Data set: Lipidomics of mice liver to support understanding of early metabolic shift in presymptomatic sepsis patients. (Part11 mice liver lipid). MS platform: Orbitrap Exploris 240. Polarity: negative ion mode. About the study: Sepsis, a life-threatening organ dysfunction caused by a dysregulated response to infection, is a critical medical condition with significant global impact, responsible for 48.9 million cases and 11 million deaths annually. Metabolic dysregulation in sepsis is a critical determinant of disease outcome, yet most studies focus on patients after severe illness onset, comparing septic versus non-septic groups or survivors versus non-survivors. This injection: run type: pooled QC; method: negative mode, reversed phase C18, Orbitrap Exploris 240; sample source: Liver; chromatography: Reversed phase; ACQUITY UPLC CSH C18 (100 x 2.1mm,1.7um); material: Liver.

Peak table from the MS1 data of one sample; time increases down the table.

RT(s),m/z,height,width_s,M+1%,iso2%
867,1026.255,5.3e5,5,71,49
867,878.217,4.7e5,3,66,-
867,201.071,3.9e5,5,-,-
867,1025.253,3.9e5,4,-,-
867,803.196,3.5e5,6,54,56
867,1084.150,3.0e5,5,-,-
867,227.495,2.4e5,3,-,-
867,377.273,2.3e5,4,-,-
867,254.917,2.3e5,6,-,-
867,349.342,2.2e5,3,-,-
867,349.093,2.0e5,3,-,-
867,349.591,2.0e5,3,-,-
867,937.110,1.9e5,16,-,-
867,300.902,1.8e5,58,-,-
868,1458.204,1.3e6,19,113,86
868,966.195,1.1e6,5,84,45
868,1368.152,1.1e6,21,106,104
868,965.194,9.9e5,6,-,-
868,1367.152,7.9e5,40,-,-
868,203.074,5.2e5,4,-,-
868,877.216,3.3e5,5,-,-
868,1343.262,3.2e5,6,-,-
868,1283.093,2.8e5,5,-,-
868,1457.203,8.6e5,21,-,-
869,1464.213,2.1e5,25,-,-
869,1443.223,1.8e5,5,134,-
869,1010.132,1.8e5,16,94,-
870,1475.214,1.9e5,7,111,102
870,1379.230,1.8e5,16,-,-
872,1283.194,5.4e5,10,-,-
872,1363.209,1.0e6,10,69,51
872,1285.194,1.0e6,9,80,64
872,1361.210,7.6e5,11,97,-
872,256.955,1.9e5,5,-,-
873,1284.195,7.1e5,9,-,-
873,1306.204,2.9e5,8,-,-
873,1426.168,1.9e5,7,-,-
873,493.242,1.7e5,5,-,-
874,694.635,7.5e5,4,49,15
874,684.607,2.8e5,4,55,54
874,1374.253,2.2e5,7,113,92
875,1331.306,1.2e6,4,116,-
875,1301.243,3.7e5,8,-,-
875,1260.343,2.6e5,3,66,55
875,1453.262,2.6e5,11,-,-
875,668.620,2.0e5,4,47,-
875,1426.338,3.3e5,3,94,69
875,1425.337,2.1e5,4,-,-
875,1259.345,1.7e5,3,-,-
875,1119.209,1.7e5,6,-,-
876,1097.201,1.1e6,7,101,102
876,1025.162,5.9e5,10,98,94
876,1382.299,5.5e5,4,113,83
876,1381.303,3.7e5,4,-,-
876,1029.160,2.0e5,10,54,-
876,1451.262,1.9e5,18,-,-
877,1225.226,5.4e5,6,86,61
877,1303.241,4.5e5,6,77,49
877,1223.229,3.8e5,6,109,-
877,706.635,1.7e5,4,50,-
878,697.610,2.1e5,3,50,-
879,670.591,5.0e5,3,53,-
879,680.619,1.6e6,4,47,20
879,1164.162,2.4e5,4,-,-
879,1444.242,2.2e5,6,90,-
879,937.111,1.8e5,10,-,-
879,1447.241,1.7e5,6,-,-
879,995.079,1.7e5,6,-,-
880,240.058,1.8e6,3,13,7
880,1293.226,1.6e6,4,122,-
880,241.056,1.3e6,3,-,-
880,298.046,1.0e6,3,-,-
880,1482.343,7.3e5,4,140,-
880,877.215,5.2e5,3,56,50
880,1237.147,5.1e5,4,-,-
880,299.043,4.9e5,3,-,-
880,951.233,4.8e5,3,73,87
880,1100.270,4.4e5,3,91,67
880,1470.124,4.1e5,3,129,-
880,1247.306,4.0e5,3,109,-
880,1472.120,3.6e5,3,-,-
880,1495.359,3.3e5,4,101,-
880,876.146,3.1e5,5,-,-
880,201.071,2.9e5,5,-,-
880,203.074,2.8e5,4,-,-
880,226.966,2.8e5,43,-,-
880,1251.307,2.7e5,4,-,-
880,1463.211,2.6e5,28,-,-
880,1380.227,2.4e5,36,117,92
880,315.058,1.9e5,3,-,-
880,894.157,1.9e5,4,69,46
881,1174.290,1.4e6,4,108,77
881,1221.132,1.3e6,5,-,-
881,1173.289,1.0e6,4,-,-
881,387.097,6.8e5,4,26,22
881,203.087,6.0e5,5,-,-
881,446.905,4.7e5,53,-,-
881,1099.273,3.6e5,3,-,-
881,362.941,2.7e5,17,-,-
881,1239.144,2.3e5,3,-,-
881,492.898,2.0e5,6,-,-
881,1025.253,2.0e5,4,85,91
881,436.877,1.8e5,42,-,-
881,206.997,1.8e5,3,-,-
881,803.197,1.7e5,5,-,-
881,227.494,1.7e5,4,-,-
881,1312.185,5.3e5,5,53,-
881,1235.148,3.3e5,5,-,-
881,572.852,1.9e5,38,-,-
881,1265.142,1.7e5,5,102,-
881,789.145,1.6e5,6,-,-
883,743.139,1.7e6,5,74,58
885,1375.245,2.9e5,6,90,69
885,1453.261,2.7e5,7,83,55
885,1288.281,2.2e5,3,89,77
885,1312.201,3.3e5,11,70,-
886,1433.213,1.9e5,8,126,-
887,210.950,1.8e5,8,-,-
887,299.002,1.7e5,7,-,-
887,256.955,1.7e5,10,-,-
888,493.242,1.7e5,8,30,-
889,1302.245,5.2e5,10,109,76
889,1173.290,3.8e5,5,103,-
889,1301.245,3.8e5,10,-,-
889,1246.235,2.3e5,4,-,-
889,1225.227,5.8e5,8,72,57
889,1223.227,3.5e5,6,116,-
889,1306.213,2.0e5,9,-,-
890,1405.326,7.4e5,3,137,-
890,875.145,3.9e5,6,73,64
890,1284.195,3.7e5,5,-,-
891,1097.201,1.3e6,5,99,106
891,1085.128,6.7e5,6,91,-
891,1370.150,5.3e5,7,-,-
891,1443.188,4.7e5,21,61,-
891,803.105,4.0e5,7,69,61
891,1028.160,3.6e5,6,48,-
891,1455.320,2.6e5,4,123,-
891,893.155,1.8e5,8,79,-
892,1088.127,4.2e5,7,-,-
892,225.025,1.8e6,3,-,-
892,240.059,6.1e5,3,-,-
892,952.234,3.0e5,4,70,47
892,1487.288,2.0e5,9,-,-
892,877.214,1.7e5,4,-,-
893,298.047,5.5e5,4,-,-
893,241.056,5.1e5,4,-,-
893,1247.307,3.5e5,4,122,-
893,951.233,3.2e5,4,-,-
893,1488.287,3.1e5,8,111,103
893,299.043,3.1e5,3,-,-
893,1164.163,3.0e5,5,39,-
893,1499.159,2.9e5,15,-,-
893,1322.329,2.6e5,4,106,83
893,1025.250,2.4e5,4,100,105
893,1321.327,1.9e5,4,-,-
894,1337.268,1.5e6,10,120,-
894,684.606,7.6e5,4,55,47
894,711.625,2.9e5,5,48,-
894,1439.193,4.9e5,21,133,-
896,1375.245,2.2e5,10,-,-
897,1453.261,2.3e5,9,76,57
897,1165.260,1.8e5,5,72,48
898,1225.227,3.0e5,4,66,58
898,461.116,2.9e5,5,41,26
898,1302.246,2.5e5,5,-,-
898,1304.242,2.1e5,5,-,-
898,1223.228,1.9e5,6,106,-
904,743.139,1.0e6,8,68,54
904,1101.271,2.0e5,5,61,27
904,299.043,1.8e5,4,-,-
904,297.047,1.4e6,4,-,-
904,224.027,1.3e6,4,10,6
904,225.025,1.0e6,4,-,-
904,240.059,3.8e5,4,-,-
904,1278.302,3.6e5,8,118,84
904,241.056,3.3e5,4,-,-
904,1277.301,2.8e5,7,-,-
904,298.047,2.6e5,4,-,-
904,1025.252,2.2e5,4,95,89
904,1321.330,2.0e5,4,106,-
904,1487.288,1.9e5,15,131,-
904,965.195,1.8e5,15,88,76
904,1099.273,1.7e5,4,87,-
910,1443.932,2.5e5,5,85,43
910,1421.949,8.0e5,4,84,40
912,221.025,3.2e5,11,10,-
912,493.242,2.1e5,7,31,-
912,210.950,2.0e5,7,-,-
912,299.002,2.0e5,7,-,-
912,256.955,1.8e5,7,-,-
912,1469.947,1.0e6,4,89,46
914,1429.318,2.1e5,8,-,-
914,723.478,1.9e5,5,101,-
915,313.078,1.3e6,4,23,15
915,224.027,9.3e5,4,9,6
915,297.047,8.4e5,4,-,-
915,225.025,7.7e5,4,-,-
915,240.059,2.5e5,4,-,-
915,1025.162,2.4e5,6,-,-
915,241.056,2.1e5,4,-,-
915,298.047,1.7e5,4,-,-
916,1026.163,2.5e5,6,103,67
916,1473.980,3.2e5,5,100,56
924,1423.965,2.7e5,5,90,45
924,240.059,1.8e5,5,-,-
925,239.060,1.2e6,4,-,-
925,313.078,8.4e5,4,21,15
925,224.027,5.2e5,4,7,6
925,297.047,4.8e5,4,-,-
925,225.025,3.8e5,4,-,-
925,1471.271,1.7e5,40,-,-
926,1449.980,1.4e6,5,82,38
926,1471.962,3.7e5,5,88,54
934,239.060,7.1e5,5,-,-
934,313.078,5.7e5,5,23,14
934,297.047,3.3e5,4,-,-
934,224.027,2.5e5,4,8,-
934,225.025,2.3e5,3,-,-
940,1451.996,2.9e5,5,88,40
943,297.047,1.9e5,5,-,-
944,223.028,1.2e6,4,-,-
944,224.027,1.8e5,4,-,-
952,223.028,8.1e5,5,-,-
984,299.002,1.9e5,151,-,-
985,493.242,2.3e5,162,-,-
1155,296.890,2.0e5,256,-,-
1206,394.890,1.7e5,3,-,-
1224,323.909,1.8e5,201,-,-
1246,394.891,1.7e5,7,-,-
1249,333.938,3.6e5,208,-,-
1253,265.951,2.8e5,220,-,-
1253,231.932,2.6e5,203,-,-
1253,401.925,2.5e5,162,-,-
1253,435.894,2.1e5,122,-,-
1256,394.890,2.2e5,3,-,-
1257,367.906,3.5e5,180,-,-
1259,306.919,7.4e5,205,-,-
1259,238.932,5.7e5,219,-,-
1259,442.894,4.8e5,122,-,-
1259,374.906,4.4e5,163,-,-
1259,673.874,2.4e5,14,-,-
1259,605.888,2.4e5,94,-,-
1259,469.913,2.4e5,157,-,-
1259,537.901,2.3e5,112,-,-
1259,512.878,2.2e5,11,-,-
1259,308.916,2.0e5,213,-,-
1259,636.827,1.8e5,112,-,-
1259,568.840,1.7e5,167,-,-
1259,444.891,1.7e5,97,-,-
1259,704.814,1.6e5,23,-,-
1259,578.869,6.5e5,64,11,29
1259,510.881,6.0e5,94,-,-
1259,646.856,5.7e5,29,10,32
1259,714.843,4.7e5,8,15,37
1259,782.830,3.7e5,6,17,40
1259,850.817,3.0e5,5,-,-
1259,503.881,2.7e5,18,-,-
1259,594.842,1.7e5,92,-,-
1260,918.805,2.4e5,6,38,-
1260,809.847,1.8e5,5,-,-
1260,741.860,1.7e5,7,-,-
1260,634.890,4.9e5,7,-,-
1260,702.877,4.6e5,6,21,20
1260,203.087,3.5e5,9,-,-
1260,249.978,3.4e5,7,-,-
1260,439.888,2.9e5,4,-,-
1260,838.853,2.7e5,5,-,-
1260,225.897,2.6e5,6,-,-
1260,507.876,2.2e5,6,-,-
1260,779.824,2.0e5,4,-,-
1260,1064.810,2.0e5,4,-,-
1260,986.791,2.0e5,5,-,-
1260,711.838,1.9e5,5,-,-
1260,575.863,1.9e5,5,-,-
1260,643.850,1.8e5,5,-,-
1260,896.810,1.7e5,3,-,-
1261,656.885,1.5e6,7,12,8
1261,202.079,1.2e6,8,12,-
1261,724.872,1.1e6,6,17,-
1261,792.860,1.1e6,5,12,-
1261,226.966,9.4e5,11,16,17
1261,672.859,6.7e5,6,-,-
1261,860.847,6.3e5,5,13,-
1261,235.926,5.6e5,8,-,-
1261,498.915,4.7e5,5,20,18
1261,808.833,4.7e5,6,-,-
1261,876.822,4.0e5,5,31,-
1261,944.809,2.6e5,5,38,-
1261,371.901,2.5e5,6,-,-
1261,996.822,2.3e5,6,-,-
1261,1012.797,2.1e5,5,38,-
1261,990.804,2.0e5,5,-,-
1262,362.941,1.5e6,8,18,14
1262,604.871,7.9e5,5,-,-
1262,740.846,5.9e5,5,-,-
1262,536.884,5.9e5,7,-,-
1262,566.903,5.8e5,7,19,22
1262,430.928,4.7e5,8,19,-
1262,468.896,4.7e5,7,-,-
1262,928.834,4.1e5,5,24,-
1262,770.865,3.4e5,6,22,25
1262,922.817,2.7e5,5,39,-
1262,798.810,2.5e5,9,-,-
1262,343.995,2.5e5,31,-,-
1262,866.800,2.2e5,5,-,-
1262,802.816,1.9e5,6,47,27
1262,1080.786,1.9e5,4,-,-
1262,1002.771,1.8e5,7,36,41
1262,756.821,1.7e5,5,56,-
1262,294.953,9.1e5,9,15,13
1262,582.880,6.2e5,8,-,-
1262,650.867,6.0e5,7,18,-
1262,514.893,5.9e5,8,-,-
1262,718.854,4.7e5,7,25,-
1262,786.842,4.6e5,6,33,-
1262,854.829,3.7e5,6,37,26
1262,730.822,2.4e5,10,-,-
1262,934.787,2.4e5,5,35,42
1262,594.855,2.2e5,6,-,-
1262,666.842,2.0e5,8,-,-
1262,400.909,1.8e5,7,-,-
1262,824.807,1.7e5,5,-,-
1262,635.892,1.6e5,7,66,-
1263,446.905,4.8e5,9,-,-
1263,310.931,3.8e5,15,-,-
1263,662.836,2.4e5,10,-,-
1264,378.918,6.7e5,9,7,-
1264,734.829,2.1e5,7,28,-
1264,526.868,2.4e5,6,-,-
1264,458.880,2.3e5,7,-,-
1264,792.796,1.7e5,6,-,-
1265,254.917,3.7e5,8,-,-
1265,322.904,2.8e5,8,-,-
1265,390.892,1.9e5,8,-,-
1265,656.825,1.7e5,7,-,-
1269,249.978,6.4e5,3,-,-
1269,352.853,2.8e5,3,-,-
1269,239.949,2.5e5,5,-,-
1269,420.841,2.1e5,3,-,-
1272,272.959,1.6e5,27,-,-
